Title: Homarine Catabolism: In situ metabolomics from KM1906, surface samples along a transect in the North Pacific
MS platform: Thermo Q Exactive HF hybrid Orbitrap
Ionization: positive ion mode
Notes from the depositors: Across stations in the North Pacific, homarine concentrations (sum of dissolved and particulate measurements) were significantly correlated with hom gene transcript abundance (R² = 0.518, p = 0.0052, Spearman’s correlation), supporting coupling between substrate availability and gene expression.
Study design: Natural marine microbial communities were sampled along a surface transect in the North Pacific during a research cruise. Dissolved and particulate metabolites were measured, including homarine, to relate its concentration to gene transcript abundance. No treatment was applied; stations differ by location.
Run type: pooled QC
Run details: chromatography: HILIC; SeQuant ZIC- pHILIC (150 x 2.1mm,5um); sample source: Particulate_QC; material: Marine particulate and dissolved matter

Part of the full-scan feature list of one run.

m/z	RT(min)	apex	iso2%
227.282	3.61	3.0e4	-
123.117	3.61	2.6e4	-
327.078	3.61	2.5e4	-
127.075	3.61	2.3e4	-
396.917	3.62	4.9e4	-
158.986	3.62	3.9e4	-
149.117	3.62	3.3e4	-
105.070	3.62	2.7e4	-
158.097	3.62	2.6e4	-
125.043	3.64	1.6e5	-
180.088	3.64	5.5e4	-
331.198	3.64	4.9e4	-
137.059	3.64	4.8e4	-
241.116	3.64	3.2e4	-
302.306	3.64	2.6e4	-
547.148	3.65	1.3e5	-
502.090	3.65	9.9e4	-
215.139	3.65	5.5e4	-
261.243	3.65	2.7e4	-
155.118	3.65	2.7e4	-
154.123	3.65	2.5e4	-
290.171	3.67	5.4e4	-
216.060	3.67	4.0e4	-
425.267	3.67	3.0e4	-
394.353	3.67	2.6e4	-
116.071	3.68	1.5e5	-
246.054	3.68	3.4e4	-
268.139	3.68	3.3e4	-
211.170	3.68	2.8e4	-
164.971	3.70	6.2e4	-
223.108	3.70	5.9e4	-
251.106	3.70	5.3e4	-
142.086	3.70	3.8e4	-
482.406	3.70	2.4e4	-
294.145	3.72	7.4e4	-
282.143	3.72	3.9e4	-
276.135	3.72	3.2e4	-
143.082	3.72	2.9e4	-
173.129	3.72	2.5e4	-
197.129	3.72	2.3e4	-
269.161	3.73	8.4e4	-
303.145	3.73	3.4e4	-
261.164	3.73	3.1e4	-
304.248	3.73	2.3e4	-
87.092	3.75	2.0e5	-
391.961	3.76	4.8e4	-
106.053	3.76	4.5e4	-
196.091	3.76	3.8e4	-
141.114	3.78	1.0e5	-
127.033	3.79	8.7e4	-
215.068	3.79	7.4e4	-
474.894	3.79	2.8e4	-
256.264	3.81	8.5e4	-
125.082	3.81	3.0e4	-
230.248	3.82	1.3e5	-
315.301	3.82	8.3e4	-
280.130	3.82	3.0e4	-
166.966	3.82	2.9e4	-
211.170	3.82	2.8e4	-
437.346	3.82	2.5e4	-
164.101	3.84	1.0e5	-
194.123	3.84	6.0e4	-
150.085	3.84	4.7e4	-
340.349	3.84	3.9e4	-
137.081	3.84	3.7e4	-
180.121	3.84	2.6e4	-
61.049	3.84	2.6e4	-
138.055	3.85	3.0e4	-
270.038	3.85	2.9e4	-
122.060	3.85	2.5e4	-
206.068	3.87	1.6e5	-
143.118	3.87	4.0e4	-
243.134	3.87	3.0e4	-
330.264	3.87	2.4e4	-
194.068	3.88	1.8e5	-
424.364	3.88	2.3e4	-
432.388	3.90	3.6e4	-
199.111	3.90	2.6e4	-
192.106	3.91	4.0e4	-
154.053	3.93	1.4e5	-
209.013	3.93	1.1e5	-
98.061	3.93	4.0e4	-
249.154	3.95	4.0e4	-
144.138	3.95	3.8e4	-
150.078	3.95	3.3e4	-
437.374	3.95	3.2e4	-
258.170	3.96	3.0e4	-
103.956	3.96	2.5e4	-
167.987	3.96	2.3e4	-
296.171	3.98	3.2e4	-
117.103	3.99	2.3e4	-
202.217	3.99	2.3e4	-
339.088	4.01	3.3e4	-
681.485	4.01	2.4e4	-
334.311	4.02	2.8e4	-
399.109	4.05	6.4e4	-
268.127	4.05	2.7e4	-
112.051	4.07	1.7e5	-
105.074	4.07	7.9e4	-
321.166	4.10	3.2e4	-
216.196	4.10	2.3e4	-
276.108	4.12	4.8e4	-
215.164	4.12	2.3e4	-
359.205	4.13	3.0e4	-
126.092	4.13	2.3e4	-
115.087	4.16	1.1e5	-
188.038	4.16	6.3e4	-
170.081	4.18	3.3e4	-
204.123	4.19	7.7e4	-
152.057	4.19	2.8e4	-
400.993	4.19	2.5e4	-
241.004	4.21	3.2e4	-
226.082	4.21	3.1e4	-
155.118	4.21	2.7e4	-
125.096	4.21	2.7e4	-
107.061	4.22	2.7e4	-
70.041	4.22	2.5e4	-
384.157	4.24	5.3e4	-
88.051	4.24	2.5e4	-
245.194	4.25	3.2e4	-
96.056	4.25	2.9e4	-
394.353	4.25	2.3e4	-
191.164	4.27	2.5e4	-
97.017	4.27	2.4e4	-
663.455	4.28	3.5e4	-
120.056	4.28	2.7e4	-
275.278	4.30	2.6e4	-
344.300	4.32	3.0e4	-
211.108	4.32	2.8e4	-
214.180	4.32	2.3e4	-
129.102	4.33	1.3e5	-
141.114	4.33	9.9e4	-
405.135	4.33	4.1e4	-
198.149	4.33	2.8e4	-
200.237	4.33	2.5e4	-
60.058	4.35	3.1e4	-
316.285	4.35	2.9e4	-
172.884	4.36	3.0e4	-
146.093	4.36	3.0e4	-
242.150	4.36	2.5e4	-
122.060	4.36	2.3e4	-
447.348	4.36	2.3e4	-
170.048	4.38	8.0e4	-
120.102	4.38	3.8e4	-
170.027	4.38	3.1e4	-
152.071	4.38	2.5e4	-
377.146	4.41	2.9e4	-
185.117	4.41	2.3e4	-
129.103	4.44	1.9e5	-
112.062	4.44	9.1e4	-
536.166	4.44	3.6e4	-
256.166	4.44	2.9e4	-
415.212	4.44	2.3e4	-
180.102	4.45	2.8e4	-
239.149	4.45	2.7e4	-
206.140	4.45	2.6e4	-
354.337	4.45	2.3e4	-
127.123	4.47	3.0e4	-
84.081	4.48	7.9e4	-
160.133	4.48	3.2e4	-
382.150	4.48	2.9e4	-
139.076	4.48	2.5e4	-
369.429	4.48	2.3e4	-
170.060	4.50	4.4e4	-
64.017	4.50	3.5e4	-
117.111	4.50	2.9e4	-
437.346	4.50	2.5e4	-
81.071	4.50	2.3e4	-
95.025	4.51	1.7e5	-
107.967	4.51	4.9e4	-
332.186	4.51	4.3e4	-
394.353	4.51	3.0e4	-
447.347	4.51	2.7e4	-
84.045	4.51	2.6e4	-
123.081	4.51	2.3e4	-
366.373	4.53	3.4e4	-
271.112	4.53	3.2e4	-
568.129	4.53	2.5e4	-
278.203	4.53	2.4e4	-
428.276	4.54	2.6e4	-
357.099	4.54	2.5e4	-
202.108	4.56	1.4e5	-
479.193	4.56	9.5e4	-
438.379	4.56	3.5e4	-
227.201	4.56	3.0e4	-
166.966	4.56	2.7e4	-
256.166	4.56	2.7e4	-
141.047	4.57	9.0e4	-
177.033	4.57	6.3e4	-
134.090	4.57	4.7e4	-
227.283	4.57	3.3e4	-
460.270	4.57	2.6e4	-
183.018	4.57	2.3e4	-
166.098	4.59	1.3e5	-
372.078	4.59	8.3e4	-
272.093	4.59	4.4e4	-
521.359	4.59	3.0e4	-
205.086	4.59	3.0e4	-
325.176	4.59	2.9e4	-
576.139	4.59	2.8e4	-
154.086	4.59	2.7e4	-
317.182	4.59	2.6e4	-
65.027	4.59	2.4e4	-
111.081	4.59	2.3e4	-
269.248	4.60	3.0e4	-
270.110	4.62	2.1e5	-
186.186	4.62	4.3e4	-
276.156	4.62	3.2e4	-
200.049	4.63	6.6e4	-
99.092	4.63	2.5e4	-
400.993	4.63	2.4e4	-
261.243	4.65	3.0e4	-
232.155	4.66	6.8e4	-
380.338	4.66	2.7e4	-
359.205	4.66	2.5e4	-
188.038	4.68	8.9e4	-
107.086	4.68	2.7e4	-
187.127	4.68	2.4e4	-
215.139	4.68	2.3e4	-
143.082	4.68	2.3e4	-
215.164	4.70	2.3e4	-
330.264	4.71	2.5e4	-
153.077	4.71	2.4e4	-
208.935	4.73	4.2e4	-
709.516	4.73	3.7e4	-
88.051	4.73	3.0e4	-
101.060	4.73	2.6e4	-
355.369	4.73	2.4e4	-
235.913	4.74	3.0e4	-
103.956	4.74	2.5e4	-
138.062	4.74	2.4e4	-
258.279	4.74	2.3e4	-
133.084	4.76	4.8e4	-
387.046	4.76	3.5e4	-
104.037	4.76	3.2e4	-
145.061	4.76	2.6e4	-
104.108	4.76	2.5e4	-
68.050	4.76	2.4e4	-
521.098	4.78	4.8e4	-
653.140	4.78	4.6e4	-
262.144	4.78	2.9e4	-
166.966	4.79	2.9e4	-
275.277	4.79	2.6e4	-
151.112	4.79	2.5e4	-
217.089	4.81	4.0e4	-
119.036	4.82	9.6e4	-
177.089	4.82	2.8e4	-
158.097	4.82	2.3e4	-
347.150	4.84	3.1e4	-
356.280	4.84	2.9e4	-
213.185	4.84	2.6e4	-
180.096	4.85	5.3e4	-
420.333	4.85	4.0e4	-
160.097	4.85	3.1e4	-
193.134	4.85	3.0e4	-
175.108	4.85	2.9e4	-
428.277	4.85	2.8e4	-
133.106	4.87	2.3e4	-
96.045	4.88	1.4e5	-
135.097	4.88	1.2e5	-
134.090	4.88	7.7e4	-
198.080	4.88	6.9e4	-
84.056	4.88	4.6e4	-
70.041	4.88	4.1e4	-
151.092	4.88	3.9e4	-
334.311	4.88	3.4e4	-
111.067	4.88	3.3e4	-
97.051	4.88	3.1e4	-
125.082	4.88	3.0e4	-
160.133	4.88	3.0e4	-
444.096	4.88	2.9e4	-
99.092	4.88	2.9e4	-
212.074	4.90	9.3e4	-
97.040	4.90	8.6e4	-
96.056	4.90	7.5e4	-
120.056	4.90	6.2e4	-
184.064	4.90	5.7e4	-
107.061	4.90	5.2e4	-
216.095	4.90	3.9e4	-
84.045	4.90	3.7e4	-
88.051	4.90	2.9e4	-
239.129	4.90	2.5e4	-
349.145	4.90	2.4e4	-
136.103	4.90	2.3e4	-
172.153	4.90	2.3e4	-
69.045	4.91	1.0e5	-
314.146	4.91	7.0e4	-
140.144	4.91	5.9e4	-
182.109	4.91	5.2e4	-
111.056	4.91	4.8e4	-
493.328	4.91	3.5e4	-
127.087	4.91	3.1e4	-
138.092	4.91	2.9e4	-
227.201	4.91	2.6e4	-
108.045	4.91	2.5e4	-
229.073	4.91	2.4e4	-
123.056	4.93	5.8e4	-
218.212	4.93	2.8e4	-
170.998	4.93	2.7e4	-
239.149	4.93	2.5e4	-
153.077	4.93	2.4e4	-
158.137	4.93	2.4e4	-
258.279	4.95	3.2e4	-
246.243	4.95	2.5e4	-
125.096	4.95	2.5e4	-
347.193	4.95	2.4e4	-
302.306	4.96	3.2e4	-
107.086	4.96	2.7e4	-
256.166	4.96	2.5e4	-
241.004	4.96	2.3e4	-
342.176	4.98	6.4e4	-
709.516	4.98	3.1e4	-
425.267	4.98	3.0e4	-
131.163	4.98	2.7e4	-
319.100	4.99	4.7e4	-
148.112	4.99	2.8e4	-
101.060	4.99	2.5e4	-
162.076	5.01	9.5e4	-
110.072	5.01	3.8e4	-
110.061	5.01	2.7e4	-
236.074	5.01	2.7e4	-
337.330	5.01	2.3e4	-
93.070	5.02	3.5e4	-
112.087	5.02	3.0e4	-
184.074	5.04	6.3e4	-
197.129	5.04	3.0e4	-
210.050	5.04	2.8e4	-
437.346	5.05	2.7e4	-
205.086	5.05	2.5e4	-
174.113	5.07	9.7e4	-
226.054	5.07	3.3e4	-
147.081	5.07	2.9e4	-
219.048	5.07	2.3e4	-
135.097	5.08	9.5e4	-
129.066	5.08	3.8e4	-
107.050	5.08	3.0e4	-
139.098	5.08	2.7e4	-
394.353	5.08	2.3e4	-
151.012	5.08	2.3e4	-
260.151	5.10	2.5e4	-
160.023	5.10	2.3e4	-
275.278	5.10	2.3e4	-
117.103	5.10	2.3e4	-
344.299	5.12	2.3e4	-
191.164	5.13	2.7e4	-
172.153	5.13	2.4e4	-
261.121	5.15	3.8e4	-
482.406	5.15	2.8e4	-
230.060	5.16	5.7e4	-
419.316	5.16	5.7e4	-
261.243	5.16	3.6e4	-
216.095	5.16	3.0e4	-
237.091	5.16	2.8e4	-
103.055	5.18	1.8e5	-
114.067	5.18	1.5e5	-
152.057	5.18	5.6e4	-
416.067	5.18	4.8e4	-
220.118	5.18	4.5e4	-
663.455	5.19	3.0e4	-
239.149	5.19	2.7e4	-
278.117	5.21	1.1e5	-
172.170	5.21	4.0e4	-
288.253	5.21	2.5e4	-
339.088	5.22	3.6e4	-
86.097	5.22	3.0e4	-
65.027	5.22	3.0e4	-
170.154	5.24	2.7e4	-
145.061	5.24	2.6e4	-
147.055	5.24	2.4e4	-
128.131	5.25	1.4e5	-
198.149	5.25	3.1e4	-
286.118	5.25	3.1e4	-
270.038	5.25	2.4e4	-
143.084	5.27	1.7e5	-
273.127	5.27	3.1e4	-
330.060	5.27	2.7e4	-
428.276	5.27	2.5e4	-
169.122	5.27	2.3e4	-
242.114	5.29	7.2e4	-
178.123	5.29	3.4e4	-
125.096	5.29	2.7e4	-
400.992	5.29	2.4e4	-
170.060	5.30	4.8e4	-
149.117	5.30	3.3e4	-
211.108	5.30	3.0e4	-
194.068	5.32	8.5e4	-
197.087	5.32	7.7e4	-
198.128	5.33	3.9e4	-
180.102	5.33	3.3e4	-
203.184	5.33	2.6e4	-
244.264	5.35	4.8e4	-
373.281	5.35	3.9e4	-
264.160	5.35	3.5e4	-
262.144	5.35	3.3e4	-
255.145	5.35	3.1e4	-
279.159	5.36	6.7e4	-
205.119	5.36	5.7e4	-
357.099	5.36	4.8e4	-
228.233	5.36	4.0e4	-
337.330	5.36	3.7e4	-
